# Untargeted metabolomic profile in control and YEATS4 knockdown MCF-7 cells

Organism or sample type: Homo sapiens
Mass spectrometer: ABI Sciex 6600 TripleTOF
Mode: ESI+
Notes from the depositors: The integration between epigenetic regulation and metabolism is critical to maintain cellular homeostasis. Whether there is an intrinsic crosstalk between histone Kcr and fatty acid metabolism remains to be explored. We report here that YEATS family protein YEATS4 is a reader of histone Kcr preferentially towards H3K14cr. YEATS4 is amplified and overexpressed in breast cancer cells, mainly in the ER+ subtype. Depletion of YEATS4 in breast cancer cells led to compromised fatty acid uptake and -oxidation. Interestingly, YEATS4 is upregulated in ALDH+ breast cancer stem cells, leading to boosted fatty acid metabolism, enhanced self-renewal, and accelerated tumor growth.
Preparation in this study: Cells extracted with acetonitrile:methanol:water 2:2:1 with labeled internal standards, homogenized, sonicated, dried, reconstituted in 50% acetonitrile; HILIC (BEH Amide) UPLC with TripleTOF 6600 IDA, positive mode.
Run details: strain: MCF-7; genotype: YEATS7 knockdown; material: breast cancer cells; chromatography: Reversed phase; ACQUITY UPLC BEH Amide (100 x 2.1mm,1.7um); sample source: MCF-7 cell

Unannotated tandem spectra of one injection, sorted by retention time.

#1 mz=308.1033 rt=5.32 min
46.0645 | 333; 56.9461 | 333; 59.9989 | 333; 66.9483 | 333; 76.0230 | 667; 81.0692 | 667
81.9829 | 333; 84.0482 | 1000; 106.0528 | 333; 113.0089 | 333; 114.0391 | 667; 116.0227 | 333
120.0859 | 333; 120.9390 | 333; 127.8826 | 333; 131.9964 | 333; 141.0246 | 667; 151.0518 | 667
158.0327 | 667; 159.0342 | 667; 176.0910 | 667; 187.0352 | 667

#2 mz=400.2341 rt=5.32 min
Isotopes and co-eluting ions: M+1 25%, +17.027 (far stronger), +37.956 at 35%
70.0655 | 750; 72.0820 | 500; 74.0364 | 250; 76.0426 | 250; 81.0515 | 250; 100.0599 | 250
116.0772 | 250; 125.0678 | 250; 127.0939 | 500; 129.1060 | 500; 132.8730 | 250; 133.0350 | 250
135.0248 | 250; 136.0491 | 250; 139.1317 | 250; 147.0814 | 250; 155.0856 | 750; 169.1414 | 1000
197.1295 | 500; 212.1100 | 500; 265.1766 | 500; 283.1928 | 500

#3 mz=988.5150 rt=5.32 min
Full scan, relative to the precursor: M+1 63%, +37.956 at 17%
152.1107 | 152; 159.8434 | 76; 165.0575 | 76; 169.1414 | 76; 188.1516 | 76; 202.1933 | 76
207.0683 | 76; 211.0633 | 76; 212.0690 | 76; 220.2489 | 76; 225.9859 | 76; 241.2632 | 76
290.7970 | 76; 301.9622 | 76; 303.6889 | 76; 308.1552 | 152; 340.6849 | 76; 350.8424 | 76
419.4615 | 76; 424.7917 | 76; 621.6465 | 152; 988.5267 | 1000

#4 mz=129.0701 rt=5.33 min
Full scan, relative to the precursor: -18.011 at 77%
41.0271 | 57; 42.0360 | 132; 42.9015 | 57; 44.0487 | 66; 45.0297 | 66; 45.9320 | 57
53.9482 | 57; 55.0563 | 66; 56.0535 | 57; 57.0108 | 57; 58.9465 | 57; 59.0621 | 57
59.9793 | 66; 60.8894 | 66; 61.0189 | 57; 70.0679 | 132; 81.0503 | 66; 82.0567 | 132
83.0642 | 1000; 84.0702 | 66; 84.9888 | 66; 100.0431 | 132

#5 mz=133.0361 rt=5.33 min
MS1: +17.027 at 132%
41.0406 | 1000; 42.0342 | 500; 42.9282 | 500; 44.0496 | 1000; 44.9816 | 1000; 53.0406 | 1000
58.9951 | 1000; 61.0156 | 1000; 62.9261 | 500; 64.9228 | 500; 70.0738 | 1000; 71.0169 | 500
72.0045 | 1000; 72.8932 | 500; 76.8807 | 500; 78.9836 | 500; 82.9439 | 500; 83.0655 | 1000
84.1101 | 500; 86.0506 | 500; 87.0299 | 1000; 126.1467 | 500

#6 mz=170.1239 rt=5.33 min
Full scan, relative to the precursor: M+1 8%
81.0730 | 8; 82.0669 | 7; 83.0719 | 17; 84.0830 | 42; 96.0701 | 5; 97.0935 | 13
100.0768 | 16; 124.0905 | 10; 128.0734 | 83; 135.0689 | 10; 170.1225 | 1000

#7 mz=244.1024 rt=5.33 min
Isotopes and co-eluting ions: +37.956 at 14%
83.0719 | 64; 84.0470 | 128; 110.0761 | 311; 111.0647 | 64; 114.0917 | 64; 128.0813 | 64
137.1529 | 64; 153.0690 | 64; 156.0830 | 96; 170.1225 | 1000

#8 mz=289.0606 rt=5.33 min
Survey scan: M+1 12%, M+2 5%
46.0578 | 81; 47.9607 | 81; 52.0200 | 81; 66.0555 | 81; 66.9748 | 81; 71.0702 | 81
76.0500 | 81; 84.0482 | 162; 86.0611 | 81; 88.0463 | 81; 90.0874 | 162; 96.0495 | 81
109.0082 | 81; 112.0265 | 424; 116.0197 | 324; 140.0216 | 651; 158.0327 | 405; 186.0313 | 1000
197.0427 | 243; 215.0634 | 162; 225.0446 | 162; 243.0543 | 971

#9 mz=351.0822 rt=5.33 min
103.0453 | 1000; 107.8536 | 1000; 130.9731 | 1000; 131.9689 | 1000; 142.0310 | 1000; 147.0848 | 1000
149.0068 | 1000; 159.0981 | 1000; 162.1026 | 1000; 170.0418 | 1000; 237.1227 | 857; 237.2742 | 857
238.0650 | 857; 239.7963 | 857; 240.8857 | 857; 241.2894 | 857; 242.0497 | 857; 242.1940 | 857
274.9198 | 1000; 329.8696 | 1000; 330.3803 | 1000; 331.2213 | 1000

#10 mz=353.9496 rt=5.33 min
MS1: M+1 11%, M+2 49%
45.9348 | 59; 46.0521 | 59; 57.0352 | 59; 58.0694 | 59; 59.0480 | 59; 62.9340 | 59
78.9636 | 59; 104.0736 | 59; 110.0348 | 59; 129.9954 | 59; 155.8934 | 59; 169.0098 | 59
176.0630 | 59; 182.0941 | 59; 195.2418 | 59; 285.9072 | 1000; 312.9200 | 293; 313.9202 | 293
330.9272 | 117; 331.9481 | 117; 340.9236 | 724; 341.9338 | 410

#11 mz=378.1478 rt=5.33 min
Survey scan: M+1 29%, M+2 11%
45.9682 | 102; 70.0667 | 102; 76.0242 | 307; 79.9043 | 102; 84.0470 | 205; 86.0989 | 102
88.0199 | 102; 107.0494 | 102; 116.0772 | 102; 121.0828 | 102; 128.9656 | 102; 130.0611 | 205
130.8637 | 102; 135.0918 | 102; 140.0183 | 102; 142.0377 | 102; 146.0673 | 1000; 162.0256 | 205
170.0327 | 102; 174.0696 | 102; 179.0536 | 512; 231.0912 | 307

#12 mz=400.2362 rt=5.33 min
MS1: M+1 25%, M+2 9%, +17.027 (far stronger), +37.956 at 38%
70.0679 | 600; 71.0607 | 200; 72.0820 | 200; 104.0564 | 200; 109.0772 | 200; 110.0835 | 200
112.9641 | 200; 127.1019 | 200; 129.1077 | 200; 130.0435 | 200; 133.0399 | 200; 134.9399 | 200
136.0622 | 200; 146.0639 | 400; 150.0654 | 400; 155.0821 | 600; 169.1450 | 600; 173.1142 | 400
212.1100 | 1000; 265.1720 | 400; 283.1810 | 800; 382.2099 | 400

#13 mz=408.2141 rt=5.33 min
47.0763 | 200; 60.0468 | 600; 70.0702 | 200; 72.0784 | 400; 80.0500 | 200; 96.0467 | 200
109.0302 | 200; 116.0757 | 200; 124.0811 | 200; 126.0536 | 800; 127.0353 | 200; 131.0889 | 200
132.8811 | 200; 138.0662 | 400; 144.0649 | 1000; 168.0811 | 200; 186.0793 | 800; 204.0982 | 400
205.1254 | 600; 253.1278 | 400; 254.1059 | 400; 311.1996 | 400

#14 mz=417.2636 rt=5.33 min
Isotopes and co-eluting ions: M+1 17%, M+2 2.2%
60.0599 | 24; 70.0655 | 41; 86.0989 | 391; 112.0875 | 33; 115.0891 | 41; 116.0757 | 24
133.0950 | 24; 156.1181 | 33; 158.0981 | 133; 175.1244 | 375; 197.1315 | 33; 215.1500 | 24
225.1290 | 127; 253.1793 | 24; 271.1833 | 199; 288.2193 | 33; 364.2082 | 24; 375.2440 | 24
382.2264 | 24; 387.2489 | 41; 399.2491 | 116; 417.2653 | 1000

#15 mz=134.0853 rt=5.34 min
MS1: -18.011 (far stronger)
41.0406 | 124; 43.0581 | 144; 51.9723 | 144; 53.0303 | 124; 54.0111 | 144; 55.0614 | 124
56.0534 | 144; 56.9323 | 124; 57.0840 | 124; 58.0661 | 722; 59.9042 | 124; 61.0100 | 124
61.9953 | 124; 64.9307 | 722; 69.0352 | 144; 70.0666 | 1000; 74.0242 | 144; 76.0340 | 144
77.0434 | 144; 88.0778 | 433; 102.9710 | 144; 122.0030 | 144

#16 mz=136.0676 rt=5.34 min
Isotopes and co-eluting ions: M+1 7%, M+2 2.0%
58.0661 | 49; 65.0134 | 65; 67.0311 | 110; 91.0584 | 109; 92.0265 | 247; 94.0422 | 129
109.0536 | 124; 119.0393 | 1000; 136.0686 | 448

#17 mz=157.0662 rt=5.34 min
43.0277 | 83; 54.9853 | 248; 56.0482 | 83; 65.0156 | 83; 68.0521 | 83; 69.0341 | 83
70.0713 | 165; 71.9472 | 83; 81.0502 | 165; 82.0554 | 1000; 83.0616 | 491; 84.0211 | 83
91.0544 | 83; 92.0265 | 165; 94.0381 | 83; 95.0589 | 165; 96.0673 | 83; 97.0007 | 165
98.9817 | 248; 111.0587 | 965; 119.0454 | 165; 136.0588 | 83

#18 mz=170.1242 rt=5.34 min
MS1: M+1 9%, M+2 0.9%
55.0573 | 9; 56.0503 | 6; 58.0661 | 13; 82.0668 | 6; 83.0757 | 24; 84.0843 | 26
96.0824 | 10; 100.0781 | 10; 124.0888 | 14; 128.0717 | 58; 170.1223 | 1000

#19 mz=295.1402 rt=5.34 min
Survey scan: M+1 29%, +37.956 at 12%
120.0842 | 577; 122.0713 | 62; 124.0904 | 93; 128.0733 | 62; 148.0595 | 62; 170.1205 | 1000
174.0621 | 93

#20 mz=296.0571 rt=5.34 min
46.0663 | 1000; 57.9398 | 91; 59.0523 | 181; 68.0544 | 91; 84.0379 | 91; 87.0494 | 91
95.0657 | 91; 103.0210 | 91; 110.0745 | 272; 120.0827 | 363; 121.0858 | 272; 122.0775 | 181
124.0888 | 91; 127.9588 | 91; 130.0530 | 91; 133.1111 | 91; 141.1079 | 91; 142.0544 | 181
146.1096 | 91; 149.0307 | 181; 150.0653 | 91; 223.9810 | 181

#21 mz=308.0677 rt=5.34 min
46.0654 | 250; 76.0242 | 750; 84.0482 | 250; 86.0466 | 250; 92.9374 | 250; 95.0589 | 250
101.0619 | 500; 110.0686 | 250; 112.0934 | 250; 114.0360 | 250; 116.0226 | 250; 131.0727 | 250
140.0149 | 250; 141.0194 | 250; 142.0359 | 500; 144.9263 | 250; 151.0568 | 500; 162.0291 | 250
169.0188 | 250; 170.0362 | 250; 187.0312 | 1000; 244.0586 | 750

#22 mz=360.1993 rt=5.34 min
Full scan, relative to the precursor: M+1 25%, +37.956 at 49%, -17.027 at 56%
40.9218 | 333; 55.0573 | 333; 72.0819 | 1000; 86.0988 | 1000; 87.0560 | 333; 90.0247 | 333
101.0576 | 333; 102.0589 | 667; 103.9646 | 333; 106.9883 | 333; 110.0288 | 1000; 115.0513 | 333
130.0578 | 667; 132.1061 | 333; 143.0443 | 333; 147.0761 | 667; 151.0482 | 333; 156.0758 | 333
183.1195 | 667; 201.1314 | 1000; 226.0808 | 667; 256.9700 | 667

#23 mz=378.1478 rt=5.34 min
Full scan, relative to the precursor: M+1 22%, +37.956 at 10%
40.9623 | 138; 70.0678 | 415; 76.0254 | 888; 84.0508 | 138; 102.0575 | 138; 104.0520 | 276
108.0579 | 138; 116.0574 | 138; 120.0796 | 276; 130.0594 | 138; 131.8413 | 138; 135.0901 | 138
142.0410 | 276; 146.0672 | 1000; 162.0237 | 276; 169.9244 | 138; 174.0658 | 553; 179.1118 | 553
217.1458 | 276; 231.0888 | 691; 245.0696 | 276; 291.0772 | 415

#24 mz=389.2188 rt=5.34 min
40.9605 | 132; 57.9270 | 66; 70.0678 | 523; 72.0807 | 132; 78.0793 | 66; 100.0444 | 66
101.0619 | 66; 103.1051 | 66; 111.0498 | 66; 112.0517 | 66; 118.9764 | 66; 129.0596 | 132
130.0690 | 66; 144.0647 | 66; 169.1394 | 1000; 175.0796 | 132; 187.1177 | 132; 197.1412 | 264
213.0995 | 132; 260.0816 | 132; 284.1654 | 132; 371.2037 | 132

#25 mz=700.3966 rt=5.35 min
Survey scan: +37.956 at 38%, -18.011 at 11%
62.0750 | 200; 70.0666 | 400; 95.0041 | 200; 157.0183 | 200; 169.1394 | 200; 178.8918 | 200
187.0562 | 200; 191.1124 | 200; 197.1590 | 200; 201.1453 | 200; 225.2258 | 200; 294.1833 | 200
298.8612 | 200; 303.7792 | 200; 343.2159 | 200; 347.2136 | 200; 357.9562 | 200; 360.3479 | 200
369.1217 | 200; 475.2756 | 600; 682.3802 | 1000; 700.3945 | 1000

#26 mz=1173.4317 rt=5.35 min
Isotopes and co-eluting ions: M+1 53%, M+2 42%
169.8438 | 29; 190.0628 | 58; 224.9981 | 29; 251.7678 | 29; 256.1866 | 29; 273.9650 | 29
285.7383 | 29; 316.0275 | 29; 322.0192 | 29; 337.7649 | 29; 351.3319 | 29; 357.6505 | 29
360.3826 | 29; 388.4055 | 29; 394.9974 | 29; 424.1485 | 29; 438.4258 | 29; 462.0625 | 29
467.4584 | 29; 755.4708 | 58; 1120.0607 | 58; 1173.4255 | 1000

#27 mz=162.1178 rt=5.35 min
43.0203 | 500; 44.0514 | 250; 56.0576 | 250; 57.0341 | 500; 58.0693 | 250; 60.0892 | 250
60.9727 | 250; 61.9146 | 250; 62.9963 | 500; 64.9703 | 750; 68.0497 | 250; 77.9229 | 250
79.0384 | 250; 81.0717 | 500; 84.0455 | 750; 85.0483 | 1000; 87.0586 | 250; 87.9842 | 250
89.1215 | 250; 92.0224 | 250; 102.0944 | 500; 103.0409 | 500

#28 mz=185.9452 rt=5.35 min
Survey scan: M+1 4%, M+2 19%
43.0212 | 250; 45.0296 | 250; 55.0614 | 250; 58.0639 | 250; 67.0529 | 500; 70.0666 | 250
79.0522 | 250; 84.0842 | 250; 84.9965 | 750; 93.0350 | 250; 95.0547 | 250; 96.0424 | 500
101.0237 | 250; 113.0028 | 250; 123.0873 | 250; 126.0928 | 1000; 127.0035 | 250; 127.8427 | 214
128.0827 | 214; 129.0468 | 214; 131.1628 | 214; 168.1137 | 250

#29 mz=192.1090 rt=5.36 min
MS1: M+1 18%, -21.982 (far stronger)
49.0796 | 66; 59.0307 | 66; 61.9544 | 66; 107.0086 | 66; 110.0568 | 66; 118.0370 | 131
119.0591 | 66; 122.8691 | 56; 123.0515 | 56; 125.8484 | 56; 126.9243 | 56; 129.0292 | 66
129.1554 | 56; 130.8234 | 56; 132.0834 | 66; 134.9495 | 66; 146.1062 | 66; 146.8154 | 66
147.1050 | 599; 156.0336 | 66; 174.1046 | 131; 192.1064 | 1000

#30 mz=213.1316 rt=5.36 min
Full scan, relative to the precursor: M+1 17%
40.9614 | 78; 44.0514 | 155; 45.0315 | 78; 49.0678 | 78; 68.0335 | 78; 70.0678 | 1000
70.9978 | 78; 82.0680 | 78; 83.0359 | 78; 84.0816 | 155; 95.0903 | 78; 96.0287 | 78
98.0610 | 78; 109.0198 | 78; 110.0641 | 78; 112.9236 | 78; 116.0755 | 232; 126.0455 | 155
135.0573 | 78; 140.0780 | 78; 150.0962 | 78; 155.8371 | 78
